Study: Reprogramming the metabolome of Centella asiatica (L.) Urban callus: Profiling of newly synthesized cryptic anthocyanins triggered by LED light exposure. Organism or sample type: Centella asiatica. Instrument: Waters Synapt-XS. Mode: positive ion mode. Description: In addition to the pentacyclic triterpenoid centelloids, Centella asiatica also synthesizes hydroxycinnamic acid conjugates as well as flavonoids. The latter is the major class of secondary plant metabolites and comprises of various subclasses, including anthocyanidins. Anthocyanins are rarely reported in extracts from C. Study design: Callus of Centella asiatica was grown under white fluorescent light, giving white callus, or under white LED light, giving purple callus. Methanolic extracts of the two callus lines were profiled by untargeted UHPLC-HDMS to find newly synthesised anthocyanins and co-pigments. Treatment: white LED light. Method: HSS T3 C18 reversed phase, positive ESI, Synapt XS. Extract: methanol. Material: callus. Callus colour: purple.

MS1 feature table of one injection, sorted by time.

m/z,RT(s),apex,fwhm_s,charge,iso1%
543.182,70,3.2e2,10,-,-
362.194,70,2.3e2,1,-,-
261.063,70,1.8e2,1,-,-
203.166,70,1.8e2,2,-,-
180.104,70,3.2e2,4,-,-
189.152,71,2.7e2,5,-,-
462.229,71,2.0e2,2,-,-
354.141,71,2.2e2,3,-,-
158.098,71,2.5e2,1,-,-
351.092,71,1.8e2,1,-,-
180.101,72,3.1e2,6,-,-
171.164,72,2.2e2,4,-,-
432.210,72,3.6e2,7,-,-
343.149,72,2.1e2,4,-,-
462.238,73,2.3e2,2,-,-
183.101,73,2.0e2,1,-,-
198.112,73,2.0e2,3,-,-
525.244,73,2.7e2,2,-,-
543.191,73,2.4e2,2,-,-
490.201,73,2.9e2,3,-,-
241.176,73,1.9e2,3,-,-
490.211,74,2.4e2,3,-,-
362.136,74,1.8e2,4,-,-
189.147,74,2.5e2,1,-,-
158.106,74,1.8e2,5,-,-
261.063,75,2.2e2,4,-,-
281.093,75,2.3e2,2,-,-
366.150,75,2.7e2,3,-,-
158.110,75,1.9e2,3,-,-
204.107,76,3.7e2,4,-,-
280.121,76,2.4e2,5,-,-
362.186,76,2.0e2,3,-,-
366.137,76,3.0e2,8,-,-
281.098,76,2.2e2,4,-,-
183.101,76,2.7e2,4,-,-
348.100,77,3.2e2,3,-,-
490.225,78,1.9e2,3,-,-
224.148,78,5.2e2,7,-,-
373.199,78,2.0e2,3,-,-
156.092,78,1.8e2,3,-,-
189.142,78,4.9e2,3,-,-
362.130,78,2.1e2,7,-,-
280.134,78,2.1e2,1,-,-
209.075,78,2.6e2,2,-,-
432.204,79,2.2e2,1,-,-
522.245,79,1.8e2,2,-,-
543.192,79,2.6e2,2,-,-
448.204,79,2.2e2,4,-,-
252.076,80,5.4e2,2,-,-
249.083,80,2.8e2,3,-,-
171.164,80,2.5e2,3,-,-
261.056,80,1.8e2,2,-,-
231.069,80,3.6e2,2,-,-
286.177,80,3.0e2,2,-,-
332.589,81,3.3e2,2,-,-
188.119,81,2.8e2,1,-,-
436.175,81,2.1e2,2,-,-
349.167,81,1.8e2,1,-,-
454.189,81,4.8e2,2,1,23
248.080,81,4.0e2,3,-,-
664.176,81,3.9e2,1,-,-
304.143,81,3.1e2,2,-,-
280.166,81,2.8e2,1,-,-
417.189,81,2.6e2,1,-,-
260.147,81,2.0e2,2,-,-
224.151,81,4.2e2,2,-,-
215.036,81,3.9e2,2,-,-
258.133,81,3.8e2,2,-,-
131.027,81,3.2e2,1,-,-
366.128,81,2.3e2,1,-,-
204.105,82,3.4e2,5,-,-
187.087,82,2.2e2,3,-,-
224.112,82,2.7e2,2,-,-
235.142,83,2.2e2,1,-,-
198.116,83,1.9e2,2,-,-
288.140,83,1.9e2,4,-,-
383.114,83,2.6e2,2,-,-
432.216,83,1.9e2,4,-,-
204.104,84,3.2e2,7,-,-
191.121,84,2.9e2,3,-,-
280.120,84,2.4e2,2,-,-
366.140,84,1.9e2,2,-,-
241.174,84,2.0e2,3,-,-
220.103,84,1.8e2,2,-,-
325.147,84,1.9e2,2,-,-
446.185,85,1.9e2,4,-,-
383.109,85,2.2e2,2,-,-
325.137,86,2.6e2,5,-,-
224.152,87,3.1e2,3,-,-
171.165,87,2.3e2,5,-,-
216.108,87,2.5e2,3,-,-
361.181,87,2.4e2,2,-,-
231.164,87,2.0e2,2,-,-
383.116,87,1.9e2,2,-,-
203.073,87,1.8e2,6,-,-
280.120,87,3.3e2,2,-,-
341.219,87,2.2e2,3,-,-
204.155,87,2.1e2,1,-,-
341.231,87,1.9e2,2,-,-
354.315,87,2.5e2,9,-,-
